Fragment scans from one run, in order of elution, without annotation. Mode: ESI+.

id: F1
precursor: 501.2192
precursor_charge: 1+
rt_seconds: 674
mz: [68.205, 74.097, 78.698, 99.647, 200.486, 218.876]
rel: [39, 999, 43, 33, 37, 147]

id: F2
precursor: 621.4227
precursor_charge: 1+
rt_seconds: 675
mz: [57.071, 74.097, 147.186, 183.162, 185.159]
rel: [13, 999, 127, 655, 157]

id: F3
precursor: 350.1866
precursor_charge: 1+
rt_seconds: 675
mz: [74.097, 96.079, 132.055, 164.103, 220.074]
rel: [999, 154, 665, 45, 143]

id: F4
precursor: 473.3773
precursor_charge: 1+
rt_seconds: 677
mz: [57.071, 74.097, 80.948, 91.062, 190.090, 357.146]
rel: [66, 999, 167, 42, 42, 315]

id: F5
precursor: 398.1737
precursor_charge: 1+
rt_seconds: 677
mz: [74.097, 80.948, 168.847, 178.119, 219.080, 300.327, 357.148, 398.173]
rel: [119, 59, 58, 57, 202, 52, 999, 90]

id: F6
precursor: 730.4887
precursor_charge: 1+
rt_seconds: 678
mz: [57.071, 74.097, 80.948, 80.954, 129.099, 147.186, 161.062, 183.163, 185.159, 210.060, 213.876, 229.991, 292.228, 303.327, 314.156, 494.731, 577.385]
rel: [39, 999, 30, 21, 24, 120, 29, 858, 124, 26, 28, 25, 29, 101, 25, 25, 30]

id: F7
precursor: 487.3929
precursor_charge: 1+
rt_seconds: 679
mz: [57.070, 74.097, 257.065, 303.333]
rel: [82, 999, 34, 65]

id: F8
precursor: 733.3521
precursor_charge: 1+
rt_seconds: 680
mz: [53.969, 57.071, 69.071, 74.097, 75.101, 183.163, 184.165, 185.160, 191.805, 206.985, 218.864, 303.336, 428.502]
rel: [32, 100, 35, 999, 57, 105, 45, 57, 42, 37, 172, 59, 43]

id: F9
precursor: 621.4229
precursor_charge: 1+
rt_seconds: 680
mz: [54.963, 73.981, 74.097, 147.186, 166.914, 183.162, 185.159, 225.027, 255.007, 621.416]
rel: [31, 30, 999, 92, 31, 487, 122, 37, 33, 48]

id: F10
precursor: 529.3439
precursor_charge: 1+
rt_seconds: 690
mz: [61.073, 74.097, 219.126, 236.071, 250.884, 303.328, 529.340]
rel: [43, 129, 180, 97, 44, 51, 999]

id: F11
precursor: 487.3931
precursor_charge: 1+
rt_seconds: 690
mz: [74.097, 135.909, 216.886, 303.321, 352.274, 356.072, 371.166]
rel: [999, 86, 663, 197, 89, 85, 89]

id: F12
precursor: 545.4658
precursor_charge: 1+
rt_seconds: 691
mz: [74.097, 119.024, 212.768, 216.945, 239.129, 264.194, 265.241, 269.134, 303.313, 303.347, 310.172, 371.164, 513.439, 545.470]
rel: [23, 14, 19, 130, 15, 27, 18, 15, 31, 23, 16, 16, 109, 999]

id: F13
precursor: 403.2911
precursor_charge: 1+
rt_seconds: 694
mz: [74.097, 80.948, 82.946, 90.977, 134.908, 160.075, 161.077, 181.785, 183.162, 185.042, 185.159, 188.208, 303.334, 385.049]
rel: [999, 155, 54, 61, 38, 36, 45, 51, 102, 44, 53, 35, 148, 44]

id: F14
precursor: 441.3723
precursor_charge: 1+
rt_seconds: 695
mz: [57.071, 74.097, 80.948, 116.947, 118.837, 127.925, 129.988, 303.334, 315.157, 323.271]
rel: [72, 999, 51, 43, 42, 39, 106, 118, 122, 47]

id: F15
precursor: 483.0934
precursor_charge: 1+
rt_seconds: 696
mz: [80.948, 90.977, 303.336, 357.147]
rel: [176, 36, 69, 999]

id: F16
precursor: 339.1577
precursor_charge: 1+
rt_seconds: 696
mz: [60.038, 142.939, 217.910, 303.315, 322.730, 339.157]
rel: [53, 999, 285, 91, 67, 500]

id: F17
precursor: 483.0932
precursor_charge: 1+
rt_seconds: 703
mz: [58.978, 64.978, 80.949, 82.946, 90.977, 191.217, 357.147, 398.173, 442.298]
rel: [28, 43, 135, 38, 40, 28, 999, 81, 75]

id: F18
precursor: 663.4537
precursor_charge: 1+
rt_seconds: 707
mz: [57.071, 74.097, 101.029, 129.987, 252.169, 302.246, 327.078, 342.018, 383.141, 439.203, 495.265, 551.329, 607.388, 663.461]
rel: [231, 71, 41, 80, 46, 42, 373, 47, 516, 690, 999, 537, 119, 301]

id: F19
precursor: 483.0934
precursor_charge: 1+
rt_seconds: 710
mz: [80.948, 215.125, 274.763, 303.317, 357.147, 379.002, 398.174, 442.299]
rel: [177, 40, 41, 46, 999, 38, 67, 39]

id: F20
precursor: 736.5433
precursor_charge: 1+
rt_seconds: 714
mz: [57.071, 74.097, 82.887, 83.114, 202.136, 218.261, 327.083, 357.147, 358.859, 383.140, 439.203, 495.263, 551.333, 607.395, 732.099]
rel: [121, 999, 23, 18, 18, 101, 22, 84, 20, 58, 57, 69, 46, 40, 21]

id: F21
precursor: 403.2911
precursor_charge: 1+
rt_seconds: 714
mz: [74.097, 80.949, 82.946, 90.977, 166.921, 303.318]
rel: [999, 198, 80, 106, 40, 77]

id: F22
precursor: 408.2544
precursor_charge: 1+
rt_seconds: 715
mz: [57.071, 74.097, 97.041, 206.001, 217.114, 247.151, 303.313, 303.347, 335.166]
rel: [156, 999, 57, 65, 414, 63, 100, 79, 228]

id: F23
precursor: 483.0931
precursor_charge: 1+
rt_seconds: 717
mz: [71.886, 79.993, 80.948, 82.945, 89.060, 90.977, 217.992, 357.147, 398.170]
rel: [25, 34, 159, 32, 27, 36, 162, 999, 36]

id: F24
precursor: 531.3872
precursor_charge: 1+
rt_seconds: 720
mz: [59.042, 59.045, 71.099, 74.096, 80.948, 89.902, 150.841, 219.146, 303.324, 328.097, 357.147, 369.054, 531.387]
rel: [54, 37, 36, 39, 57, 47, 40, 146, 47, 45, 355, 43, 999]

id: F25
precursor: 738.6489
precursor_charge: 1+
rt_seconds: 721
mz: [63.890, 73.947, 74.097, 82.070, 85.981, 130.971, 357.148, 457.377, 580.408, 738.649]
rel: [26, 29, 127, 63, 32, 30, 33, 640, 28, 999]

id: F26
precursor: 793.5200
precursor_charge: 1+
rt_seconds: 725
mz: [74.097, 129.988, 134.858, 138.862, 147.180, 305.128, 335.165, 357.149, 376.190, 637.589]
rel: [364, 44, 43, 48, 48, 45, 999, 174, 113, 54]

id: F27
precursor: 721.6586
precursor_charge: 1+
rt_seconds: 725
mz: [74.097, 80.949, 113.977, 124.012, 129.988, 217.852, 265.247, 303.327, 374.350, 485.450, 689.315, 721.656]
rel: [112, 64, 36, 37, 74, 190, 35, 69, 44, 42, 41, 999]

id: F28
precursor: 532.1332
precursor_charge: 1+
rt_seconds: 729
mz: [51.062, 62.982, 74.097, 91.108, 129.988, 169.015, 212.194, 216.974, 303.335, 357.147, 398.173]
rel: [23, 35, 94, 24, 47, 27, 22, 195, 51, 999, 40]

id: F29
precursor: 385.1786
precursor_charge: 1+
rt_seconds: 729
mz: [74.097, 84.874, 89.896, 303.320, 385.181]
rel: [187, 50, 54, 81, 999]

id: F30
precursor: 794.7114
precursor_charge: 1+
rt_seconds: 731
mz: [74.097, 100.858, 335.165, 336.168, 357.148, 513.440, 794.710]
rel: [176, 32, 229, 111, 73, 572, 999]

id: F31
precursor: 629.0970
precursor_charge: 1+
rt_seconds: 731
mz: [64.978, 74.097, 90.977, 336.169, 357.147, 398.174, 425.134]
rel: [37, 93, 141, 43, 999, 66, 102]

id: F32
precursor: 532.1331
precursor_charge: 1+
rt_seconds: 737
mz: [59.090, 62.982, 74.097, 88.099, 91.982, 128.059, 129.988, 335.809, 357.147, 518.553]
rel: [39, 71, 101, 38, 41, 34, 46, 38, 999, 44]

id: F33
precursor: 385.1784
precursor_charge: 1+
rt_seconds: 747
mz: [143.125, 160.861, 178.861, 303.312, 303.345, 335.342, 385.182]
rel: [57, 56, 54, 88, 74, 59, 999]

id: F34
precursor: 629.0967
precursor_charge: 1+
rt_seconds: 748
mz: [62.032, 74.097, 90.977, 158.965, 163.815, 276.220, 357.147, 425.135, 592.697]
rel: [50, 62, 105, 49, 43, 41, 999, 120, 45]

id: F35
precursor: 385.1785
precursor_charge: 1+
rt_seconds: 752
mz: [144.929, 231.107, 262.289, 303.309, 303.349, 385.181]
rel: [61, 65, 60, 130, 119, 999]

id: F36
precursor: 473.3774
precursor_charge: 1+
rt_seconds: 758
mz: [57.071, 74.097, 80.948, 114.889, 142.027, 303.335, 306.056, 357.147]
rel: [58, 999, 174, 48, 48, 86, 55, 290]

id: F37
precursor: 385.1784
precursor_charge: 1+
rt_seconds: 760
mz: [217.254, 303.336, 385.180]
rel: [592, 187, 999]

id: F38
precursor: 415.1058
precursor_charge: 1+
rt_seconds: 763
mz: [80.948, 82.945, 90.977, 127.143, 217.100, 217.127, 303.310, 303.345, 357.147, 377.668, 398.173]
rel: [255, 98, 43, 39, 121, 175, 72, 61, 999, 41, 43]

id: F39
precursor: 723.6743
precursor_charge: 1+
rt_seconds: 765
mz: [80.948, 88.118, 90.977, 129.988, 142.159, 218.919, 303.330, 328.053, 351.748, 424.792, 723.674]
rel: [25, 24, 27, 77, 123, 24, 39, 25, 28, 34, 999]

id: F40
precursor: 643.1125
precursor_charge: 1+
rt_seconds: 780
mz: [90.977, 152.060, 158.964, 200.966, 371.163, 412.189, 439.153]
rel: [113, 39, 47, 44, 999, 58, 196]

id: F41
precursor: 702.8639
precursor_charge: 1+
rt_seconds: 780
mz: [67.058, 74.097, 80.948, 90.977, 129.988, 133.087, 156.174, 158.964, 220.205, 226.952, 254.831, 362.928, 371.163, 373.163, 606.799]
rel: [40, 68, 44, 621, 165, 43, 55, 544, 100, 999, 54, 87, 210, 48, 40]

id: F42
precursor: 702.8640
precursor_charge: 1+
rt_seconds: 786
mz: [53.939, 80.948, 90.977, 91.044, 102.906, 129.988, 158.964, 216.924, 226.952, 303.312, 303.345, 371.160, 387.375]
rel: [54, 63, 904, 47, 50, 166, 658, 62, 999, 64, 65, 305, 60]

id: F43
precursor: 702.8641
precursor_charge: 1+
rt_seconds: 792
mz: [57.045, 62.982, 81.038, 90.977, 129.988, 158.964, 226.951, 226.976, 232.997, 362.923, 371.163, 373.165, 439.150, 488.541, 587.233]
rel: [41, 39, 39, 673, 142, 556, 999, 69, 35, 54, 258, 49, 51, 46, 50]

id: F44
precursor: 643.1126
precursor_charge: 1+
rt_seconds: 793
mz: [50.971, 80.948, 90.977, 216.935, 216.962, 303.338, 371.163, 412.190, 439.149]
rel: [23, 34, 94, 95, 104, 52, 999, 68, 137]

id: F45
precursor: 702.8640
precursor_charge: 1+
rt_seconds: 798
mz: [90.977, 126.136, 129.988, 158.964, 168.831, 188.017, 226.952, 253.943, 265.964, 362.927, 371.163, 439.150, 509.181]
rel: [835, 43, 172, 562, 48, 40, 999, 44, 51, 72, 307, 60, 41]

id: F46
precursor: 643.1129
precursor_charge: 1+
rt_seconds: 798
mz: [60.972, 74.097, 80.949, 90.977, 158.964, 275.753, 303.317, 371.163, 379.722, 439.148]
rel: [25, 54, 44, 116, 40, 32, 52, 999, 29, 107]

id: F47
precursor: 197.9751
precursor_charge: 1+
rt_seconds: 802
mz: [57.071, 62.982, 85.998, 90.977, 91.128, 113.037, 129.988, 142.159]
rel: [50, 999, 165, 103, 54, 50, 771, 340]

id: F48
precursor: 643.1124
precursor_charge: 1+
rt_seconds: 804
mz: [90.977, 175.077, 210.145, 217.167, 303.321, 371.163, 411.097, 412.193, 439.151, 522.947]
rel: [114, 32, 30, 171, 58, 999, 40, 46, 78, 36]

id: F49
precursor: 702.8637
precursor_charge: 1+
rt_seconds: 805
mz: [80.948, 90.977, 129.988, 158.964, 226.952, 265.963, 362.929, 371.164, 373.159]
rel: [58, 743, 155, 557, 999, 63, 66, 228, 52]

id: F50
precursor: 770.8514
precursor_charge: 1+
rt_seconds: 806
mz: [57.947, 74.097, 90.977, 129.988, 158.964, 220.859, 226.952, 228.884, 265.963, 362.928, 371.162, 431.232, 439.155, 501.446]
rel: [49, 76, 659, 126, 505, 58, 999, 58, 76, 71, 428, 58, 60, 56]

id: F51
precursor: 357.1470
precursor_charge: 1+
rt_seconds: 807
mz: [236.987, 303.329, 357.147]
rel: [58, 175, 999]

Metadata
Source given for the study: environmental samples
Acquired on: Q Exactive HF
Preparation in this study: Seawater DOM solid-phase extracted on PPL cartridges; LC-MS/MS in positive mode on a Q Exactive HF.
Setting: incubation experiment E1
Method: LC-MS/MS positive mode, Q Exactive HF
Extract: PPL solid-phase extraction
Material: seawater dissolved organic matter
Project: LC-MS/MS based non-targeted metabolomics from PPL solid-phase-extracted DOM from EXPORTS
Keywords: DOM, LC-MS/MS
